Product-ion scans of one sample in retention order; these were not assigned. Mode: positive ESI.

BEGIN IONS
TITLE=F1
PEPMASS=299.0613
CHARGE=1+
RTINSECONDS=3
54.0241 4
73.0473 13
86.8774 3
87.1103 3
91.0578 23
93.0545 6
224.9911 5
227.0413 8
256.8441 3
267.0159 5
268.9966 40
283.0493 17
285.0277 100
299.0623 9
END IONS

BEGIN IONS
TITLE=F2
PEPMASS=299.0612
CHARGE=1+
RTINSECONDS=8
73.0472 9
75.0440 4
91.0577 26
93.0543 5
227.0402 10
268.9959 39
283.0502 19
285.0277 100
299.0616 10
END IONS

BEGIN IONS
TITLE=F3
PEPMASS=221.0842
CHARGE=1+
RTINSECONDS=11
57.0704 2
73.0473 40
91.0577 100
111.0803 3
121.0646 2
221.0843 10
END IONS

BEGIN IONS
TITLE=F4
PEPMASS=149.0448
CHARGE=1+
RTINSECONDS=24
59.0761 9
65.0391 15
73.0472 45
75.0268 26
91.0579 100
93.0372 63
121.0283 43
121.0390 19
131.0327 10
149.0446 56
END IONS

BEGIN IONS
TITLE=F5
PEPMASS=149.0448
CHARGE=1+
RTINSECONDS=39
65.0389 8
73.0472 38
75.0265 24
91.0579 100
93.0371 53
115.9699 12
121.0283 30
133.0133 10
149.0447 64
END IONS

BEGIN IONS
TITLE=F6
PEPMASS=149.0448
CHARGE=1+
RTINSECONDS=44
65.0393 12
73.0473 45
75.0265 28
91.0577 100
93.0372 45
115.9703 11
121.0280 32
121.0386 13
133.0140 9
149.0449 57
END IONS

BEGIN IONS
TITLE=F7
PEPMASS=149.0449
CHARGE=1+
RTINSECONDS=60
65.0389 10
68.0160 10
73.0474 47
75.0267 30
77.0134 10
78.9500 9
91.0577 100
93.0372 71
115.9702 17
121.0285 32
121.0395 11
123.8980 11
125.9931 10
138.9854 9
149.0446 66
END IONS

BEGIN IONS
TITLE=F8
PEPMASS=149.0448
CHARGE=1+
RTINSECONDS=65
65.0391 12
73.0472 54
75.0267 32
91.0578 100
93.0374 60
115.9702 20
121.0285 36
121.0380 10
121.0648 11
138.9861 12
149.0447 66
END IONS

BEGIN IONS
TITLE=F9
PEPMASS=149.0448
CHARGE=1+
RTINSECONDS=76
73.0473 42
75.0267 26
91.0579 100
93.0370 51
115.9696 13
116.9656 11
121.0285 44
121.0375 10
149.0444 69
END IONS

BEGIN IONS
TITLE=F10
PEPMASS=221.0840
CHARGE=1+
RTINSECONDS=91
73.0474 37
91.0577 100
111.0805 5
198.0225 3
221.0823 9
END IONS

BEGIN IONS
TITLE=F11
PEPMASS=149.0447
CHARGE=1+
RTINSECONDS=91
73.0471 35
75.0265 33
91.0577 100
93.0371 43
115.9700 16
121.0283 38
121.0654 9
149.0443 58
END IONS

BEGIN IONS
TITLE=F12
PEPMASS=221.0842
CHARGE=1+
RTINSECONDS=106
70.0234 2
73.0473 41
83.0859 2
91.0577 100
105.0697 2
162.9841 2
193.1575 2
198.0236 3
221.0828 7
END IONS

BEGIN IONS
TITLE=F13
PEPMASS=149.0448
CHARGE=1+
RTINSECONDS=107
65.0392 14
73.0472 36
75.0267 26
81.9098 8
91.0578 100
93.0371 40
100.1288 8
105.0718 8
115.9703 12
116.9661 12
121.0282 35
121.0377 8
131.0320 9
133.0139 11
149.0444 56
END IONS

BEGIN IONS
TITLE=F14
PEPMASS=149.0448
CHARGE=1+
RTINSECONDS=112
61.0773 7
73.0473 47
75.0265 29
91.0578 100
93.0371 52
107.9056 11
115.9699 10
121.0287 46
121.0382 8
134.1500 9
149.0446 39
END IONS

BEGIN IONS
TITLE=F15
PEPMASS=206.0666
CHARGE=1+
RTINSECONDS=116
52.6626 4
80.4111 4
171.4383 4
179.0603 100
197.0715 23
END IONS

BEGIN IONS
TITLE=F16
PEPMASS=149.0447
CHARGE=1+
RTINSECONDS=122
61.0475 9
73.0471 52
75.0266 26
91.0578 100
93.0367 35
121.0284 31
149.0446 48
END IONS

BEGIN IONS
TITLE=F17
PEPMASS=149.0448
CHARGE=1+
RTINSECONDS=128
65.0392 10
73.0473 42
75.0267 34
91.0579 100
93.0372 51
115.9704 10
121.0282 28
133.0147 12
149.0447 49
END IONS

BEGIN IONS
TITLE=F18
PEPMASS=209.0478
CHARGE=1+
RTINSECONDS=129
142.9050 12
185.9279 27
203.9378 100
209.0474 43
END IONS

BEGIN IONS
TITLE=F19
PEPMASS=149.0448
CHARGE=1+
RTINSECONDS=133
65.0392 13
73.0472 41
73.9036 9
75.0266 25
91.0578 100
93.0369 41
115.9691 12
121.0285 36
121.0385 10
121.0649 14
149.0444 54
END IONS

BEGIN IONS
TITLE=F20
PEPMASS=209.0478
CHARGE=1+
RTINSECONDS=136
185.9268 20
203.9381 100
209.0472 38
END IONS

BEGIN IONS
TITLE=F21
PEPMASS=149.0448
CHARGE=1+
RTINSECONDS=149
65.0390 17
73.0473 36
75.0266 19
91.0578 100
93.0373 51
121.0283 35
121.0377 10
149.0451 46
END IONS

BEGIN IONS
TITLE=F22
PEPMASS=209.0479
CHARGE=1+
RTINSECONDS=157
131.0490 13
157.0514 15
185.9280 18
203.9387 100
209.0481 32
END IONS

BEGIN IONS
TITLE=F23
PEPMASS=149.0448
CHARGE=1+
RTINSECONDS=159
65.0391 20
73.0472 34
75.0264 30
91.0579 100
93.0366 41
121.0286 47
149.0449 60
END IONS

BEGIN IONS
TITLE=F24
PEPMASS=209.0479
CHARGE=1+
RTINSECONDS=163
109.9529 15
185.9276 36
198.1105 16
203.9384 100
209.0468 36
END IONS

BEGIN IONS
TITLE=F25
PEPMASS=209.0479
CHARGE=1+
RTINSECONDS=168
87.0759 16
185.9281 33
203.9380 100
209.0481 32
END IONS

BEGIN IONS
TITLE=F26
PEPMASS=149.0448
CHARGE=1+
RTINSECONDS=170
65.0391 15
73.0472 42
75.0267 23
84.9726 10
91.0578 100
93.0372 47
121.0284 44
121.0379 11
149.0447 54
END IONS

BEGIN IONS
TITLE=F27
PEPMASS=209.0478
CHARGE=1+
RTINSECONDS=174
99.0745 11
185.9287 20
203.9380 100
209.0469 31
END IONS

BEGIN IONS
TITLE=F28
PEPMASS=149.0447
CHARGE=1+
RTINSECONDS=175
73.0473 41
75.0267 19
91.0577 100
93.0367 44
115.9706 12
121.0285 48
131.0903 10
135.0742 11
147.1315 10
149.0446 45
END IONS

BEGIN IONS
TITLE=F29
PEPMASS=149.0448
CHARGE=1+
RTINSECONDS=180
65.0392 16
73.0472 45
75.0266 31
91.0578 100
93.0367 41
121.0289 48
121.0381 14
149.0442 47
END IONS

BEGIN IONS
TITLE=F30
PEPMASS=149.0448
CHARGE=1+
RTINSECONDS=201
65.0390 25
66.9829 10
73.0472 48
75.0267 33
91.0576 100
93.0368 46
116.0286 11
121.0286 52
121.0374 17
149.0450 39
END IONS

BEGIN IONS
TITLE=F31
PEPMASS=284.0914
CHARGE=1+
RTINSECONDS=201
56.9287 2
82.0101 2
200.1070 7
225.0149 5
228.1013 22
265.1847 3
269.9769 4
284.0914 100
END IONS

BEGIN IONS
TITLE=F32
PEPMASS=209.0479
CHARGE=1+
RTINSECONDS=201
185.9279 27
203.9379 100
209.0473 28
END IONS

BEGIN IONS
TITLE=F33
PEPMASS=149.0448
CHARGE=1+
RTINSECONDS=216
65.0392 20
73.0474 51
75.0266 35
91.0579 100
93.0367 50
121.0288 46
149.0446 56
END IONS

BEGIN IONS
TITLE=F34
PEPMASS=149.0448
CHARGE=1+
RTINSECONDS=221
65.0392 11
73.0471 39
75.0265 25
91.0578 100
93.0372 52
121.0283 46
121.0382 10
136.0015 11
149.0443 52
END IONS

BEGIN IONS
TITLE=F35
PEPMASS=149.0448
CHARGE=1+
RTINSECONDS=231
65.0392 29
73.0473 41
75.0266 28
91.0578 100
93.0375 45
115.9699 13
121.0284 53
121.0388 16
149.0441 52
END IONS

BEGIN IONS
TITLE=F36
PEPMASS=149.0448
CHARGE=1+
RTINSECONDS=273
50.0678 12
54.9182 9
59.0360 9
65.0389 23
73.0473 37
75.0269 18
91.0578 100
93.0373 46
105.9023 10
109.9604 9
121.0283 35
121.0385 14
149.0448 59
END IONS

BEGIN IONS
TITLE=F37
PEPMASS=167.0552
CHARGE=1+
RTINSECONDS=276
58.8990 19
84.9598 28
95.1071 22
100.8700 22
130.0082 22
139.1226 100
167.0548 77
END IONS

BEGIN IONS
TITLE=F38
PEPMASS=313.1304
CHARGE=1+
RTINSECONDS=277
212.1068 5
213.1145 10
240.1015 17
241.1093 44
256.0967 1
257.1045 5
268.0963 49
269.1039 2
284.0921 4
285.0997 26
285.1351 5
286.1069 15
313.1301 100
END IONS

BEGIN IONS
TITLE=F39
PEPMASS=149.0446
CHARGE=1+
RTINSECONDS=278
65.0390 25
73.0474 50
75.0265 24
91.0577 100
93.0368 41
121.0283 47
121.0389 16
138.9876 10
142.0494 12
149.0442 49
END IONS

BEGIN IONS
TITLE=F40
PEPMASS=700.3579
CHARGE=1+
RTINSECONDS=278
106.0511 4
268.0964 100
286.1069 29
314.1379 21
515.3655 5
END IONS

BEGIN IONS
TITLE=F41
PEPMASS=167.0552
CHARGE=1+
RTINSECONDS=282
70.9791 27
84.9601 33
139.1228 100
167.0553 46
END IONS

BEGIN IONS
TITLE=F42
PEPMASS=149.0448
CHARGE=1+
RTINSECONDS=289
51.0090 10
65.0391 14
73.0472 44
75.0267 21
91.0578 100
93.0370 53
121.0288 60
149.0448 42
END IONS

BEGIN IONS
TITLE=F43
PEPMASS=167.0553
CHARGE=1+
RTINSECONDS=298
84.9599 48
92.1079 36
95.0492 81
107.0853 45
139.1227 100
167.0550 43
END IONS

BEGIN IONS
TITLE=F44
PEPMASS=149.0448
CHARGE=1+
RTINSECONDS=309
65.0390 23
68.9063 10
73.0473 43
75.0266 32
91.0577 100
93.0369 39
97.0298 11
121.0287 52
121.0382 10
149.0445 46
END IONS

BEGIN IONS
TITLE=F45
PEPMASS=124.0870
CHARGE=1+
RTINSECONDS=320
57.1762 5
77.3406 6
79.4341 5
83.0608 10
85.4156 5
85.9176 6
124.0869 100
END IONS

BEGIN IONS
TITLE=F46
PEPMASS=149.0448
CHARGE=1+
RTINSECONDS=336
55.9720 14
65.0392 38
73.0473 53
75.0270 23
78.8911 13
91.0579 100
93.0369 48
121.0286 87
121.0388 29
149.0449 57
END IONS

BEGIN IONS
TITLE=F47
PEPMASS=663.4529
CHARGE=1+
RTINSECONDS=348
55.0282 4
57.0706 22
143.1062 3
224.7834 4
251.0465 3
327.0771 37
371.8750 2
383.1398 49
387.1221 3
439.1341 4
439.2024 73
445.8144 2
495.2654 100
551.3278 38
607.3876 10
663.4578 9
END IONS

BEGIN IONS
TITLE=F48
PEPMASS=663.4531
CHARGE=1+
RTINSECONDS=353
55.0279 4
57.0705 29
147.1165 3
251.0456 5
327.0775 44
383.1400 54
439.2025 68
495.2650 100
551.3279 33
607.3923 7
END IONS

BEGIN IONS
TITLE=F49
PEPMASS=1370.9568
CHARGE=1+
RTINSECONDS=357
327.0776 15
383.1399 34
439.2028 65
495.2652 100
551.3282 45
607.3894 44
663.4531 27
END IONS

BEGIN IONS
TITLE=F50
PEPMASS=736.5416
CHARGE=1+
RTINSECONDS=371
57.0705 14
74.0969 100
327.0772 2
383.1398 4
439.2024 7
495.2650 10
551.3275 5
607.3904 3
END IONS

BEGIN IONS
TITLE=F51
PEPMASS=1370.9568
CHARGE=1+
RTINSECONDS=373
219.7475 3
327.0784 12
383.1398 31
439.2027 55
495.2652 100
551.3282 54
607.3901 52
663.4525 35
END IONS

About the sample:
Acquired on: Q Exactive HF
Preparation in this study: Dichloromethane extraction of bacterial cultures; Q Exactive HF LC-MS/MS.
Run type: pooled QC
Title: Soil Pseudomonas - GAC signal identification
